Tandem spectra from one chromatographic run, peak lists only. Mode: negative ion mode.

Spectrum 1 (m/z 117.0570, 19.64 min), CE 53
99.9268 100
102.8957 46
117.0566 55

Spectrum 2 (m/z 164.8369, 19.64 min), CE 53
57.4850 40
58.4763 42
59.0186 37
111.7416 42
128.3797 52
152.4437 49
164.8370 100

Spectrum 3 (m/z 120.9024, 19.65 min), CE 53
71.0477 65
71.3553 73
77.0736 76
85.6710 68
96.4481 100
99.8397 70

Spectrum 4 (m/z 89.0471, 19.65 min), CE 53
71.0140 100
72.9933 28
87.0093 83

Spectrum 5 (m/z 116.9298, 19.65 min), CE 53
52.9569 46
71.0500 82
73.0292 56
93.0589 59
95.0243 73
99.9269 100
116.9300 91

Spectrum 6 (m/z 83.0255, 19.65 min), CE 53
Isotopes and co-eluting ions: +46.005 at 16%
54.0660 36
61.6236 40
66.0787 38
66.7117 52
83.0257 100

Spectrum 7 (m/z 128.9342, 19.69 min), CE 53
63.0518 84
66.1226 80
80.6790 100
100.3054 95
125.1692 75

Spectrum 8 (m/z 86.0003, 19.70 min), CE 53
60.9671 45
61.3444 48
81.1654 42
86.0001 100

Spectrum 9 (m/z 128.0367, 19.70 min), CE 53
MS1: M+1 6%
54.0325 69
60.0191 77
83.9494 86
91.0148 83
103.0869 100

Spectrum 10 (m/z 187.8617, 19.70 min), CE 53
53.9902 79
55.6618 90
69.8363 92
76.2402 82
94.9442 99
125.1135 100
174.4846 98

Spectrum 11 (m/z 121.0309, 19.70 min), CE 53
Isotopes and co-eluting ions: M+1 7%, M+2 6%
56.9007 17
61.8637 15
112.1625 19
113.4733 18
121.0311 100

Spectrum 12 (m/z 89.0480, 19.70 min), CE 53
71.0139 100
72.9933 18
87.0093 61

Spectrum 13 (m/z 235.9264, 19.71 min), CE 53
52.5531 72
69.9685 72
91.9745 93
114.2766 91
220.4965 92
225.5355 100
234.3104 95

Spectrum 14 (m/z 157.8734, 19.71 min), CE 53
50.6867 17
55.8064 15
57.9756 100
71.4649 16
96.4784 19
100.4751 24
157.8723 21

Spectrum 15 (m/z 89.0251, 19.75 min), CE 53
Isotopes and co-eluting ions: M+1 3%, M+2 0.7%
71.0138 3
87.0092 2
89.0250 100

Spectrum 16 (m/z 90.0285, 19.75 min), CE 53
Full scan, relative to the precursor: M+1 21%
52.1453 4
55.7558 3
57.1213 3
68.0331 4
71.6060 4
72.0174 6
90.0284 100

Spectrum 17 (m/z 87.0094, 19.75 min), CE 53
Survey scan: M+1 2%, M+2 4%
54.0781 22
58.2828 20
69.9546 22
87.0094 100

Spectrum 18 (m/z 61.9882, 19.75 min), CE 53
61.9883 100

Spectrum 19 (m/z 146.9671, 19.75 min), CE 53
57.1564 5
61.9883 100
62.8124 5
64.6573 4
87.6434 5
89.0251 8
94.4938 5
114.6273 5

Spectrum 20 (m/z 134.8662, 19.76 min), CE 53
53.7590 10
65.3367 12
65.9196 10
75.3397 11
75.5883 11
78.4953 16
103.5037 15
122.7943 14
134.8669 100

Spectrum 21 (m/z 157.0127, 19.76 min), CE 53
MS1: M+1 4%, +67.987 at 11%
50.6207 11
61.4174 12
70.5934 11
71.2024 14
78.1613 12
89.0250 100
114.9009 13
116.8181 12

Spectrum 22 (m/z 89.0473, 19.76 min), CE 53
71.0139 100
72.9933 21
87.0094 61

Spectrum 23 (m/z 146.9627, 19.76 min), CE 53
61.9883 100
62.9015 3
104.9820 4
118.9682 4

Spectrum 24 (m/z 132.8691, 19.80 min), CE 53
65.7302 11
132.8692 100

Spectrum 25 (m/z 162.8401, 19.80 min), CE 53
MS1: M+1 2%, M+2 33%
60.9738 20
75.0606 22
91.9755 26
162.8402 100

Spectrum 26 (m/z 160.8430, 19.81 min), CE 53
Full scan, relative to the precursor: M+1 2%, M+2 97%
71.0894 31
73.0297 53
98.0155 31
151.9462 28
160.8432 100

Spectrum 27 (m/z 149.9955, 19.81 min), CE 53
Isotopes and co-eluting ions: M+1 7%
52.8835 74
54.3764 100
63.6554 92
72.6054 94
77.0727 85
80.7502 89
129.5247 95

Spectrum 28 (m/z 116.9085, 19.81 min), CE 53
71.0499 54
73.0297 70
99.9266 100

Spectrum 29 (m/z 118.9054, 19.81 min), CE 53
54.0027 84
58.5969 94
76.9050 100
80.1963 85
88.1586 91

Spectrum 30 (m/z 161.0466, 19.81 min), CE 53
59.0139 61
73.0296 100
78.9140 59
91.9743 54
126.9506 56
139.0357 49

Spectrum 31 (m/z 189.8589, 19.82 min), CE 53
70.0643 89
71.1042 80
72.9569 86
185.2022 100

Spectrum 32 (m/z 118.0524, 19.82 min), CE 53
54.1918 84
58.2344 100
60.3183 87
63.6924 86
63.7729 80
92.4691 92

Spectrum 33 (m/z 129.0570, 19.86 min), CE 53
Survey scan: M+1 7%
61.9676 49
70.0391 59
84.9437 100
95.1263 59

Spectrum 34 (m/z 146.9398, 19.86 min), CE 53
61.9882 100
62.9446 3
89.0249 7
90.9724 4
91.9733 4
102.9498 6
116.0352 4
118.9674 5

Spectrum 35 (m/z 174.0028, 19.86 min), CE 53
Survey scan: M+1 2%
53.6654 6
61.9883 100
64.2866 5
74.4722 5
75.5378 5
79.3829 6
83.6121 6
87.4436 5
136.1133 6
158.0078 6

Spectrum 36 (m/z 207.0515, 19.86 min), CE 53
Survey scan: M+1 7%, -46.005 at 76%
58.7063 98
61.2333 100

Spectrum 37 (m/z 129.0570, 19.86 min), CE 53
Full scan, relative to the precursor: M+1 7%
50.6854 64
55.1527 95
69.8146 92
77.0442 91
85.0667 100
108.4099 81
115.9799 81

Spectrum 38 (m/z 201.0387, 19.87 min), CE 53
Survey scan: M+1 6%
52.3707 14
53.3597 15
60.9699 14
72.2518 17
89.0251 100
156.3656 18
179.7877 17

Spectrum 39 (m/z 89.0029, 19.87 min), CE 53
71.0139 100
72.9931 21
87.0093 88

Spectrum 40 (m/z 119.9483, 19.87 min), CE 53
56.1311 18
57.1996 16
61.9882 100
78.6809 17
100.2271 18
103.4870 26
107.5584 17

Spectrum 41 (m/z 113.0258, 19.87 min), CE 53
53.9460 12
55.3097 16
63.7530 17
68.9959 100
85.9333 13
91.7910 15
93.4773 16
102.8081 16

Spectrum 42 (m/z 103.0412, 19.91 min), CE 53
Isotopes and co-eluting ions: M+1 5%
57.0344 32
59.0136 100
73.0296 64
103.0412 83

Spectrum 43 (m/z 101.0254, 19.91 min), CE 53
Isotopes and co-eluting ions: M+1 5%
63.3757 82
73.8272 92
87.2283 78
88.7620 85
91.9724 100
91.9776 82
97.6529 80

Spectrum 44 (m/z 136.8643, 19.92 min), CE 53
87.0743 20
93.0353 100
104.8892 21
136.8641 47

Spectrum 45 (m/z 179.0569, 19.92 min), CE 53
70.1962 77
98.3460 85
101.8179 91
101.9956 76
122.9609 100
157.7094 89

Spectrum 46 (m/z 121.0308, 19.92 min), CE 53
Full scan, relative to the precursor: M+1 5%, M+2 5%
61.9883 41
66.0349 48
87.9985 42
94.0306 100

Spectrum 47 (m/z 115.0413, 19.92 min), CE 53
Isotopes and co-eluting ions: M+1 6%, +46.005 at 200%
57.8330 78
66.6093 85
71.8784 100
108.8337 96

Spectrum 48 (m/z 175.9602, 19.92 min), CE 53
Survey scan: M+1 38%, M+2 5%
62.2796 82
62.8210 94
67.1931 85
68.2356 98
79.7669 84
81.4958 86
90.4197 90
132.6369 100

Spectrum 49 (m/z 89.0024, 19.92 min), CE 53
71.0139 100
87.0093 54

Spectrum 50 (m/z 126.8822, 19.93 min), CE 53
71.2300 21
82.9466 100
83.1739 24
91.8652 28
94.8404 24

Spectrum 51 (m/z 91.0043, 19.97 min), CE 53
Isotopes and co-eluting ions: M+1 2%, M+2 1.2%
61.9676 68
67.6855 100
70.5344 73
80.8018 82

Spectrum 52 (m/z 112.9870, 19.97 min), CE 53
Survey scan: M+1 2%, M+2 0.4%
57.9311 14
68.9959 100
74.9381 14
85.0291 17

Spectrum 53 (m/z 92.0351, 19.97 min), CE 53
51.5255 7
57.7209 9
58.3696 9
92.0353 100

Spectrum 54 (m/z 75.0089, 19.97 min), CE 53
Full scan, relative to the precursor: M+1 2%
50.1440 10
53.3634 9
63.7094 10
75.0090 100

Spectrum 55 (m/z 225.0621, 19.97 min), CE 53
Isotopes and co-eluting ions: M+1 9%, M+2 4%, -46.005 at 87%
51.0541 74
73.0998 79
99.0212 94
172.8265 83
213.2448 100

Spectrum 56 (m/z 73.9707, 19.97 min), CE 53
54.6531 100
66.0650 75

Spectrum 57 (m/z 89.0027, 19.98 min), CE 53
71.0139 100
72.9933 19
87.0094 66

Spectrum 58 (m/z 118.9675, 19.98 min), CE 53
51.4219 68
58.7665 67
61.8363 68
64.6327 70
78.0255 69
82.5029 71
90.4698 81
91.9760 100

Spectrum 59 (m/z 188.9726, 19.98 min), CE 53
56.7383 75
60.7347 82
61.4374 78
67.4440 84
89.9897 95
95.5868 82
136.7363 100
170.8884 95

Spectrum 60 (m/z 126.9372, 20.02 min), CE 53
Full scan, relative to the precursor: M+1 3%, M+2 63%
53.2242 69
54.4283 72
77.1479 71
82.9467 100
117.3111 79
122.1865 84
123.3678 89

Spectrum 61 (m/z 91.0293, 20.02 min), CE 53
53.6480 39
58.2044 33
68.5464 36
80.0454 37
91.0295 100

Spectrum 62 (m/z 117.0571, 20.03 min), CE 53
58.9197 38
71.0502 44
73.0297 61
91.9754 63
99.9271 100
117.0572 81

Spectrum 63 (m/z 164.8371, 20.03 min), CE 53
50.2751 55
53.0909 48
55.4053 55
77.5606 65
91.9757 100
158.4176 65

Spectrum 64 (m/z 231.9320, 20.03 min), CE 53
55.6473 82
63.7043 100
72.8690 85

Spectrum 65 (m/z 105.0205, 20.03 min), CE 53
50.1546 53
79.2055 64
81.1329 63
83.2139 74
91.9750 100
102.3656 78

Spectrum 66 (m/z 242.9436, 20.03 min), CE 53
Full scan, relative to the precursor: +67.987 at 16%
61.2980 69
64.8485 72
70.6020 71
91.9733 78
146.9623 100
156.4377 76
222.2188 78
234.4029 77

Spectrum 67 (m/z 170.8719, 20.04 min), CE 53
50.1088 64
52.6919 86
63.5624 81
86.4858 100
105.4783 78
123.5586 94
125.9688 84
142.0973 83

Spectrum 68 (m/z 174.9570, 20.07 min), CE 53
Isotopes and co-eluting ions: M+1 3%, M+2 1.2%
59.0435 1
90.9721 60
105.9596 3
118.9676 100
140.9363 1
146.9624 76
174.9568 6

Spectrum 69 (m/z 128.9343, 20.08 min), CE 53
52.0964 91
53.0165 90
63.5306 87
90.6290 100

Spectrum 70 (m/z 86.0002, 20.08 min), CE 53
54.1536 35
57.0830 39
66.5619 37
83.9630 41
86.0004 100

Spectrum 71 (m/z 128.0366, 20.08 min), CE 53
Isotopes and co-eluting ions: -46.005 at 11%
55.0866 86
57.6392 76
58.9563 87
60.5216 77
64.5933 81
74.7164 86
85.2522 81
121.1538 100

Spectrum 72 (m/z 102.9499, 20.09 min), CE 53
57.0346 65
59.0137 100
73.0297 42

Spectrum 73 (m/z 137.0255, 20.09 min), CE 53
61.9203 24
75.0997 27
93.0354 100

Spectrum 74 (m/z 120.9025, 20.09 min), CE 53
56.2868 98
58.5182 93
59.0435 96
79.6556 100

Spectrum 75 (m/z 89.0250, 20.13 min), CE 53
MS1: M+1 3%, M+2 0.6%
71.0139 3
87.0095 2
89.0252 100

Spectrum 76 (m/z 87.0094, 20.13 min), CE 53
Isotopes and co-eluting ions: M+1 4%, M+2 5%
61.5194 17
63.9065 16
87.0093 100

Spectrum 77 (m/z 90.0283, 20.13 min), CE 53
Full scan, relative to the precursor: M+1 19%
51.5646 4
55.4498 4
57.5200 5
58.8322 4
61.9723 4
81.3803 4
90.0284 100

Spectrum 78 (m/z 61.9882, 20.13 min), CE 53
61.9883 100

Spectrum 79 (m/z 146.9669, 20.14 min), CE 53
52.9593 4
61.9883 100
66.9333 5
74.1026 5
90.9720 30
118.9678 19
123.8767 5

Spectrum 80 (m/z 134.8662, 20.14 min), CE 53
62.3672 10
75.7219 11
80.5072 10
85.0345 10
109.1988 11
120.7037 10
134.8668 100

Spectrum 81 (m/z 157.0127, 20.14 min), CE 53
59.3054 24
65.7337 22
89.0249 100
112.5795 24
138.8764 25
146.3710 31

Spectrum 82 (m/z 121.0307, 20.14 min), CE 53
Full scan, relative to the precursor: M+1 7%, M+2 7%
53.8956 19
55.3923 17
57.3690 18
71.5879 19
80.9270 24
88.6654 21
114.7958 22
121.0311 100

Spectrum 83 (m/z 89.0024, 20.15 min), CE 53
71.0139 100
87.0093 60

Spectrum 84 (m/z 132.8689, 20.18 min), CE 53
67.0309 14
78.1112 20
91.9752 15
132.8692 100

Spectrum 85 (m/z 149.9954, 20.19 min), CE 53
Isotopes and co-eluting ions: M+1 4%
54.5397 53
54.7063 56
56.4605 56
60.7047 57
78.9040 77
83.8117 63
85.3711 60
92.7029 63
100.5578 77
106.0060 100

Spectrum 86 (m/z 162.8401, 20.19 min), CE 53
63.4900 40
66.1063 34
68.0575 37
72.7942 45
86.4464 41
102.7365 48
129.8830 44
162.8393 100

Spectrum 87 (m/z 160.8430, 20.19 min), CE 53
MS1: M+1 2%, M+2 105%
73.0298 49
125.0924 26
142.1669 29
160.8431 100

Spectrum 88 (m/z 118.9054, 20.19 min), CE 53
53.0117 78
65.1790 89
73.5010 100
74.4532 93
77.9153 97

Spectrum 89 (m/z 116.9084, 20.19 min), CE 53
60.1474 37
71.0503 46
72.6958 46
83.1444 41
87.3662 39
92.3426 39
99.9268 100

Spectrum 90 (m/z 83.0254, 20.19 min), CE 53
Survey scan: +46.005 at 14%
58.9494 34
59.8914 34
63.9182 29
83.0257 100

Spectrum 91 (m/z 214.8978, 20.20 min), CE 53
57.6054 78
59.9549 76
91.9767 100
121.6861 93
126.9545 70

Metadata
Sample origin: Rattus norvegicus
Instrument: Thermo Q Exactive Orbitrap
Dose: 15 mg/kg/day
Material: serum
Time: 3 weeks treatment
Health: control (group housed)
Treatment: fluoxetine
This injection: group: Control
Dataset: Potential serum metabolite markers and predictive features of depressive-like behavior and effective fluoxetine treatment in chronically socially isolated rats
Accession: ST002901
